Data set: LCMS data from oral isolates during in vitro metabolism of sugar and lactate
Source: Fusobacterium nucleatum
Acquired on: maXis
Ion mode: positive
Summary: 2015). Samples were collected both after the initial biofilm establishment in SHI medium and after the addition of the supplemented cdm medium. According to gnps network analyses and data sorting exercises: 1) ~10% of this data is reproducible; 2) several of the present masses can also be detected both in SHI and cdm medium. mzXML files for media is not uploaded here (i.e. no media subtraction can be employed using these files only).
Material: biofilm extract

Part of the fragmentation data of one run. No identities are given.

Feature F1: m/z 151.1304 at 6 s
# mz,RA
103.052,2
107.075,2
108.079,2
109.092,2
110.010,2
110.977,2
117.993,2
118.073,3
120.080,13
121.086,4
121.102,5
122.103,2
132.006,2
133.090,2
134.096,39
135.104,100
135.134,3
136.108,12
137.110,5
138.092,3
149.110,2
149.124,3
151.132,21

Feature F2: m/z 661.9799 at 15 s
# mz,RA
266.880,3
284.819,7
335.942,4
340.947,5
359.245,5
360.067,4
363.728,8
375.794,5
386.839,4
392.870,5
397.999,7
420.781,5
427.058,4
440.926,6
452.824,4
475.830,9
509.768,4
519.847,4
530.822,4
546.717,7
547.416,3
551.970,5
569.785,4
577.737,6
579.460,4
602.005,4
609.878,4
614.812,6
615.731,3
617.821,5
631.430,8
653.957,3
658.749,5
659.982,100
660.101,6
661.986,16

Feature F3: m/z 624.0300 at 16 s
# mz,RA
289.943,3
290.929,3
291.944,2
331.955,2
351.958,3
373.965,2
391.978,2
393.971,4
413.975,3
455.986,5
457.978,3
475.993,7
477.987,6
540.006,10
541.013,4
558.017,5
622.029,100
624.029,2

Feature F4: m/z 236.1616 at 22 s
# mz,RA
98.985,66
100.931,53
101.047,46
110.070,47
111.073,48
115.937,48
121.969,59
125.072,64
137.044,52
145.015,63
148.955,55
154.939,59
160.911,52
160.989,59
162.952,64
164.980,100
165.930,54
172.915,56
172.964,66
173.011,56
174.985,54
179.087,55
180.910,47
183.014,47
192.958,51
193.924,58
194.954,76
195.011,47
195.930,62
210.990,63
212.940,55
214.919,51
216.981,48
218.982,52
224.005,54
230.957,52

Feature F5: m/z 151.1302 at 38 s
# mz,RA
91.054,3
94.062,5
104.009,4
106.067,8
107.006,4
107.984,3
110.006,4
110.978,5
115.054,3
120.082,9
122.063,3
128.023,4
132.003,8
132.083,4
134.096,59
135.104,100
136.108,15
137.100,3
144.828,3
151.132,18

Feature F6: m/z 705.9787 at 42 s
# mz,RA
268.084,13
364.035,12
377.099,10
402.898,12
426.873,10
435.980,10
457.307,11
477.155,13
488.952,9
492.938,11
500.576,11
503.408,12
514.515,17
518.002,11
522.000,14
538.091,18
542.333,14
547.960,19
558.018,10
567.977,14
568.978,18
579.795,12
582.016,11
585.922,9
594.052,22
596.602,12
608.011,11
612.490,11
626.962,11
644.014,100
644.934,11
645.003,30
647.013,11
648.274,12
663.113,10
705.985,13

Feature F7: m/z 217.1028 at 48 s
# mz,RA
100.991,9
113.940,11
113.967,13
123.010,10
132.003,11
136.932,13
144.982,9
151.943,13
156.092,10
159.928,9
163.076,7
166.007,15
172.971,8
173.084,13
174.107,13
174.989,12
176.002,9
178.969,15
179.902,9
180.951,8
187.119,12
192.993,6
193.982,16
194.129,15
194.992,12
195.020,11
214.919,8
215.112,10
217.105,100

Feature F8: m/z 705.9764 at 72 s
# mz,RA
136.009,13
171.058,7
269.879,9
331.981,9
335.260,6
419.916,9
434.896,7
480.979,8
486.855,13
491.909,7
494.410,6
505.911,9
510.807,10
511.347,8
512.824,6
514.673,6
519.021,6
522.077,7
579.819,6
579.867,11
582.036,8
593.049,9
615.340,8
618.801,7
619.103,7
622.006,8
622.053,8
631.470,10
639.824,6
644.008,100
644.535,8
645.010,22
645.955,9
646.071,9
662.038,8
705.987,24

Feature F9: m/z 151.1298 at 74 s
# mz,RA
88.017,7
90.974,4
93.067,6
103.056,7
107.072,7
110.975,10
115.058,5
116.934,6
119.013,5
120.082,11
122.065,4
128.016,5
132.003,14
133.091,6
134.094,23
134.944,7
135.104,100
136.051,3
136.108,20
136.818,2
148.118,5
151.130,23

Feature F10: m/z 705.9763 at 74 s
# mz,RA
148.994,6
327.990,6
339.013,4
365.141,4
383.897,11
411.973,6
420.781,4
444.918,4
460.804,6
492.094,6
502.832,6
514.398,10
518.904,4
534.451,6
534.713,7
539.935,4
547.085,3
547.387,8
548.156,3
550.642,7
562.899,5
582.324,4
602.012,11
623.309,7
637.827,5
644.011,100
645.016,15
646.038,5
648.944,3

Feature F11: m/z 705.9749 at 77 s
# mz,RA
191.961,7
220.936,8
254.919,8
341.241,12
355.883,11
374.040,15
428.969,11
441.474,9
451.068,10
456.771,16
471.554,12
473.869,8
480.861,14
481.892,11
485.472,9
498.001,7
517.988,9
538.673,14
539.999,7
546.154,8
556.002,8
569.063,7
576.823,11
583.020,9
590.052,10
616.357,9
616.802,10
635.080,13
644.003,100
644.987,10
645.032,17
645.292,10
648.476,7
683.553,10
703.965,6
705.976,22

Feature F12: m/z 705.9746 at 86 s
# mz,RA
354.200,6
396.429,10
437.173,8
462.852,7
496.040,9
538.022,6
541.013,6
541.879,8
550.026,11
568.902,5
569.723,9
575.075,5
578.818,4
582.015,6
584.545,8
586.977,8
602.020,5
602.057,6
602.085,8
603.031,8
604.468,9
607.221,11
622.013,9
623.518,5
632.325,6
634.800,6
635.497,6
638.898,5
639.970,6
644.013,100
644.545,4
645.010,15
646.026,9
659.935,6
677.862,7
705.965,7

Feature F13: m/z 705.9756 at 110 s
# mz,RA
107.964,9
171.016,11
239.824,7
281.924,8
416.907,10
425.981,14
439.857,10
443.010,9
454.901,10
456.992,7
481.473,7
511.014,12
519.988,10
526.922,9
542.801,8
548.268,13
562.002,9
567.057,13
572.872,8
578.919,8
602.027,8
603.017,7
616.906,9
622.013,8
633.832,12
635.748,22
638.948,9
643.100,12
644.008,100
644.130,14
645.014,29
660.999,7
664.898,9
667.826,8
685.959,10
705.975,9

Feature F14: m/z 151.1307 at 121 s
# mz,RA
110.981,12
120.089,18
120.929,12
122.017,11
128.023,9
128.986,7
132.004,12
134.095,70
135.104,100
136.110,23
146.874,4
148.111,13
151.131,44

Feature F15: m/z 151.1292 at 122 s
# mz,RA
106.065,12
110.008,10
110.978,12
115.051,11
118.062,12
119.968,10
120.084,11
128.984,8
132.006,23
133.006,13
134.097,62
134.939,11
135.103,100
136.105,46
137.107,15
149.011,8
149.111,7
151.129,53

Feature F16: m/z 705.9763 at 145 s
# mz,RA
228.905,10
236.081,6
280.990,7
337.099,12
394.940,6
406.433,11
435.789,7
444.897,12
446.851,10
469.914,12
477.390,9
482.937,5
498.077,10
500.915,9
501.458,12
519.380,9
552.821,7
555.754,11
560.927,6
563.839,6
564.936,5
569.476,11
581.388,7
594.921,6
602.025,10
602.660,11
620.892,11
622.016,9
627.206,8
631.410,12
639.366,9
644.011,100
645.008,19
646.006,7
703.432,9
705.974,25

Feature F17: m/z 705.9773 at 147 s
# mz,RA
198.128,7
274.034,9
413.011,6
423.926,7
436.961,5
460.863,5
477.981,8
479.993,7
509.611,6
516.938,5
518.017,4
518.355,8
536.823,9
554.024,5
555.881,6
556.481,6
563.050,7
579.968,4
580.558,8
581.997,8
588.135,8
602.017,4
622.008,5
622.053,8
624.020,12
634.093,5
638.979,4
644.012,100
644.545,4
645.011,32
645.257,3
647.099,4
647.160,4
660.487,6
665.992,7
705.974,12

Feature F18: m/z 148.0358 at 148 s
# mz,RA
100.991,9
104.014,10
106.003,12
107.006,9
110.956,12
118.064,7
120.080,10
124.016,14
128.957,9
132.001,19
132.026,5
132.065,8
134.009,11
134.097,45
135.105,100
138.008,10

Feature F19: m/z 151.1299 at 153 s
# mz,RA
90.974,4
107.076,7
116.931,7
118.982,5
120.080,9
123.072,5
128.990,7
132.004,5
134.098,26
134.944,5
134.964,5
135.001,4
135.104,100
135.868,3
136.108,10
139.060,5
151.131,19

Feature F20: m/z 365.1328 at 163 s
# mz,RA
97.103,13
182.964,7
184.002,8
184.948,9
189.978,10
197.971,8
201.086,12
216.878,9
222.893,4
228.914,7
233.067,9
243.981,6
244.945,10
253.950,7
257.078,7
261.899,9
285.051,7
299.094,8
302.954,11
303.831,7
306.254,10
317.224,9
322.985,4
329.925,10
331.206,9
340.704,5
341.231,10
357.236,7
360.256,9
365.135,100

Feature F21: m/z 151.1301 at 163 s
# mz,RA
94.066,5
95.072,6
97.990,6
100.991,5
105.033,4
107.078,8
108.079,6
110.006,4
110.979,7
116.994,6
117.060,8
118.068,6
120.084,7
122.094,7
123.059,10
124.017,6
128.984,6
130.967,5
132.002,13
132.074,5
132.960,6
134.096,40
134.946,5
135.000,7
135.045,6
135.061,6
135.104,100
136.106,18
146.997,5
148.114,6
149.116,7
151.131,30

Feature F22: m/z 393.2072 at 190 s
# mz,RA
121.027,12
128.945,9
147.973,10
149.029,18
184.991,8
193.937,14
211.010,9
211.976,8
235.070,8
236.963,11
262.944,10
267.940,11
271.933,9
296.932,8
296.987,8
298.945,10
299.200,8
304.195,11
307.931,10
311.167,8
325.206,9
330.098,10
331.956,9
332.057,8
338.379,11
339.006,10
346.978,11
347.946,8
349.001,9
350.252,11
358.015,10
360.014,10
373.444,8
373.979,11
375.003,9
393.209,100

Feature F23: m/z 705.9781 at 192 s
# mz,RA
259.948,7
316.990,10
377.973,11
403.949,11
406.854,9
407.878,6
448.447,11
467.901,9
468.543,6
478.947,5
492.986,6
494.932,7
496.466,11
512.896,5
514.795,6
518.015,6
520.010,5
541.888,9
544.490,7
545.433,10
568.802,6
588.130,6
588.284,8
597.876,8
602.012,6
603.021,6
622.048,6
623.036,7
635.788,7
637.907,7
644.010,100
645.011,28
645.993,11
649.272,6
650.810,8
665.971,5

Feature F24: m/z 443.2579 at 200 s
# mz,RA
115.963,9
157.935,13
173.081,12
204.877,12
207.096,10
211.146,14
232.988,20
233.125,100
234.126,22
235.052,13
248.296,8
249.083,7
251.145,10
252.753,9
253.995,12
255.077,11
264.909,10
274.970,10
276.021,8
305.999,11
312.080,13
313.199,10
313.234,13
325.159,8
332.899,11
355.133,9
371.201,12
372.249,12
389.956,13
390.192,12
398.472,16
402.107,12
419.993,13
426.026,9
426.285,11
441.295,9

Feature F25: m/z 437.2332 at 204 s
# mz,RA
131.975,5
136.939,7
253.985,7
258.957,5
262.963,11
280.870,6
295.190,9
301.214,6
308.948,7
314.972,4
316.848,6
340.969,4
341.245,5
342.150,7
349.857,7
353.044,5
358.015,8
389.862,5
390.865,7
392.188,6
400.035,5
404.906,6
418.038,11
437.234,100

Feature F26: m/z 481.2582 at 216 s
# mz,RA
131.001,11
173.073,14
220.995,11
234.912,9
256.976,11
267.130,8
289.940,9
294.906,6
294.961,8
322.906,6
324.980,9
332.402,11
369.084,12
389.124,10
391.133,10
392.886,8
405.098,11
410.435,11
413.007,8
416.432,13
417.985,10
442.294,7
451.842,7
470.082,8
478.987,6
481.260,100

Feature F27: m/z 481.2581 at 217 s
# mz,RA
179.102,12
195.011,15
265.156,7
282.971,10
288.134,6
292.008,14
347.008,13
350.360,5
361.984,10
378.964,11
380.007,12
389.905,10
390.012,10
399.151,10
408.969,13
411.028,8
414.854,9
416.290,8
418.347,13
431.958,8
435.822,8
481.259,100

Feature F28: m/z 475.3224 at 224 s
# mz,RA
120.077,9
168.915,6
205.955,8
246.927,6
272.156,8
295.887,6
312.031,7
319.101,11
323.396,7
327.932,7
331.865,10
364.092,6
365.073,5
377.946,9
383.008,6
392.858,8
410.064,9
410.902,7
433.734,4
433.805,9
434.315,11
449.877,4
475.324,100

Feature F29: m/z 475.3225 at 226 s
# mz,RA
176.936,10
179.993,9
217.078,9
218.055,9
226.194,8
234.086,6
251.120,8
254.925,8
259.945,7
283.082,8
284.084,8
301.084,11
303.921,8
306.205,7
319.103,7
326.111,8
327.089,12
339.911,6
353.975,5
358.049,7
363.815,6
393.952,6
406.044,6
413.266,6
414.007,6
437.123,5
437.173,7
442.993,8
445.980,7
452.550,18
453.090,7
457.294,6
458.308,5
458.346,7
467.940,6
475.321,100

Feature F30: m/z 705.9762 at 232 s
# mz,RA
278.902,8
294.841,10
308.994,11
314.952,6
342.916,9
386.936,10
389.945,14
392.918,6
419.410,11
441.369,10
473.921,7
477.998,11
495.229,6
500.002,11
506.861,9
516.856,8
516.960,13
521.836,8
523.028,8
535.951,7
543.901,8
552.863,8
557.078,12
562.115,9
564.004,6
566.010,7
601.834,6
613.347,6
614.038,9
615.834,11
635.567,7
644.009,100
645.006,29
646.856,9
662.755,11
705.976,6

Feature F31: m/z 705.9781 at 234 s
# mz,RA
151.103,6
292.954,11
304.984,11
315.199,8
358.852,16
362.943,10
397.134,12
409.435,9
416.972,6
452.955,10
455.882,6
463.957,7
469.935,9
497.770,8
497.899,8
513.762,8
550.941,8
556.876,14
571.953,12
586.442,14
602.034,9
602.117,10
603.025,15
619.960,7
622.041,9
633.562,6
644.011,100
644.130,7
644.393,10
645.007,31
648.497,7
654.822,6
663.934,8
685.135,7
691.056,10
705.979,10

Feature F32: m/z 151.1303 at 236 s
# mz,RA
79.063,5
88.018,6
93.067,6
94.066,4
101.953,7
110.975,11
112.893,7
118.969,4
119.071,9
120.079,11
122.059,3
122.099,6
132.003,7
133.972,3
134.096,28
134.936,6
135.103,100
136.107,17
151.132,14

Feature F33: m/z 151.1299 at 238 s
# mz,RA
91.048,6
98.955,3
107.082,4
112.905,3
115.060,4
118.066,5
118.967,4
120.079,9
122.093,5
123.063,5
132.000,8
134.096,45
135.105,100
136.074,2
136.106,14
148.114,6
151.131,20

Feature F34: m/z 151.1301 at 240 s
# mz,RA
82.995,6
94.062,6
106.061,2
107.076,5
108.079,6
110.007,9
110.974,19
120.080,13
121.087,6
122.059,5
122.100,7
128.987,4
132.005,10
134.095,40
135.104,100
135.172,7
136.108,16
144.079,5
149.079,4
151.130,28

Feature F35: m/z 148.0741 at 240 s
# mz,RA
78.055,6
89.937,5
96.960,6
100.993,7
105.057,4
106.002,6
110.977,8
116.978,5
119.959,5
120.083,14
121.971,3
122.026,6
122.105,7
124.012,11
131.135,3
132.007,6
132.981,7
134.062,7
134.097,32
135.103,100
135.960,3

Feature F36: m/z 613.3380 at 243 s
# mz,RA
150.978,7
254.814,9
274.928,6
320.970,8
330.250,6
333.008,11
340.918,10
344.000,8
352.038,8
352.408,5
352.916,9
360.910,6
366.043,5
374.838,5
378.163,5
386.987,5
393.281,7
395.391,6
418.880,10
434.834,7
444.079,6
444.435,6
450.933,5
454.345,10
464.348,10
467.264,12
476.990,10
482.220,8
497.371,5
502.689,10
517.345,6
517.979,6
542.074,8
543.205,9
609.175,6
613.339,100

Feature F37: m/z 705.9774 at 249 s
# mz,RA
330.963,14
333.942,7
367.152,8
393.435,9
395.047,11
431.971,7
438.314,12
497.868,7
512.072,10
519.747,8
524.891,7
527.553,14
536.408,10
557.942,9
558.949,9
562.446,11
567.033,9
571.516,11
576.857,5
602.028,9
612.825,10
613.003,7
622.013,7
623.011,8
631.035,8
644.010,100
644.474,11
644.893,7
645.020,28
645.849,6
646.009,7
646.051,11
665.119,8
665.905,7
685.959,9

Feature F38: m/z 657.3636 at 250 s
# mz,RA
304.015,12
305.005,6
345.012,11
353.432,11
374.888,10
416.830,12
435.153,7
450.962,14
456.316,10
464.935,9
509.279,8
509.409,5
510.771,11
527.704,9
532.166,8
535.560,7
538.410,8
538.969,13
543.984,6
554.455,16
555.046,6
560.338,9
570.312,9
571.934,9
573.930,10
622.023,8
625.846,6
637.372,5
648.507,6
654.411,8
657.362,100

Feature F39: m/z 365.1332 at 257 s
# mz,RA
79.045,11
132.963,7
182.907,8
215.123,9
216.849,10
249.096,14
255.001,7
262.953,6
275.882,11
282.878,11
283.149,11
289.111,6
295.101,10
296.915,14
299.200,8
314.024,8
316.929,10
318.910,14
320.978,17
321.863,6
325.353,15
327.028,10
330.974,12
341.020,9
341.245,8
342.046,14
362.685,12
363.192,11
365.133,100

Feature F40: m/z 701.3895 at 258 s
# mz,RA
135.006,12
184.069,10
221.131,11
282.914,7
302.047,6
356.052,12
375.867,8
392.933,13
395.035,11
407.931,10
413.315,9
416.286,10
419.973,7
431.272,7
431.851,9
438.960,11
462.877,10
473.518,7
475.951,10
501.427,11
512.887,8
526.548,7
554.952,9
569.828,6
599.502,14
616.901,8
630.505,11
644.007,100
644.110,8
645.022,7
648.912,6
650.195,6
652.222,13
654.134,6
666.993,10
701.386,28
